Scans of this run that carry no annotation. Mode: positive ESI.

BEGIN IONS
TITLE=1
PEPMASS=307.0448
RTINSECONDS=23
307.0460 999
185.9601 245
187.9576 236
149.0393 150
184.9613 147
112.8918 126
175.0002 126
134.0186 123
136.0496 120
119.0627 117
END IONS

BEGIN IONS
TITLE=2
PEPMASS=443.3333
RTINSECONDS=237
443.3365 999
81.0694 170
184.0777 150
129.0663 106
185.0967 101
338.0101 97
113.0005 95
98.9861 88
131.0827 84
153.9977 84
END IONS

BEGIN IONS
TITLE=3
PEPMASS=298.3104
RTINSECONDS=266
81.0334 999
151.1028 935
85.1030 871
135.1160 850
81.0668 786
95.0754 743
109.1034 743
137.0947 743
256.2651 743
135.0711 722
END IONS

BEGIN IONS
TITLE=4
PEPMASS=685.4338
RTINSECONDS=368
685.4367 999
184.0741 284
440.2057 180
328.0763 149
497.2757 136
552.3256 127
384.1489 113
383.1429 106
495.2646 96
441.2093 75
END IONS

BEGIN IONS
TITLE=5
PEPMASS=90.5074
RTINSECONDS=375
76.4964 999
88.0064 567
END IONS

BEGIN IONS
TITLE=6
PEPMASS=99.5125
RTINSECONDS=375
97.0096 999
88.0050 350
89.0030 86
88.0804 67
92.9499 63
93.9545 48
END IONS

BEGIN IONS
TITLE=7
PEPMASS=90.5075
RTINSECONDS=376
76.4968 999
88.0022 817
83.9967 512
END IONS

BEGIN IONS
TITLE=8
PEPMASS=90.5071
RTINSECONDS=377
88.0042 999
79.9976 789
86.0000 596
89.0044 596
74.9351 561
END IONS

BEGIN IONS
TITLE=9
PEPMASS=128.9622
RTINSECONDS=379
118.9678 999
120.9647 334
116.9704 227
117.9581 186
77.9388 161
85.0051 145
119.9539 140
103.9465 132
106.0158 132
98.9814 128
END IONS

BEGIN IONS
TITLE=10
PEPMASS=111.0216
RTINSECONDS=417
87.0046 999
96.0091 600
99.9479 228
90.9474 211
108.9595 183
77.9986 162
106.0163 114
97.0083 75
100.9433 75
79.0003 51
END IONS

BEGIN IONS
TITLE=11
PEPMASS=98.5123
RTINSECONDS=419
87.0049 999
96.0115 716
90.9457 310
77.9903 177
74.9984 112
90.0089 91
74.9369 62
END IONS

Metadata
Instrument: maXis
Preparation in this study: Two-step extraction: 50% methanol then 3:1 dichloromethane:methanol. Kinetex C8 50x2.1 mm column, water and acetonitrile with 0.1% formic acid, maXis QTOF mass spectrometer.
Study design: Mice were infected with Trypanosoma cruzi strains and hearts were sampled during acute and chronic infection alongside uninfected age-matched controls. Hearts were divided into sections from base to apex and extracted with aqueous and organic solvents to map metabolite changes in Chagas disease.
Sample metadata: run type: pooled QC
Data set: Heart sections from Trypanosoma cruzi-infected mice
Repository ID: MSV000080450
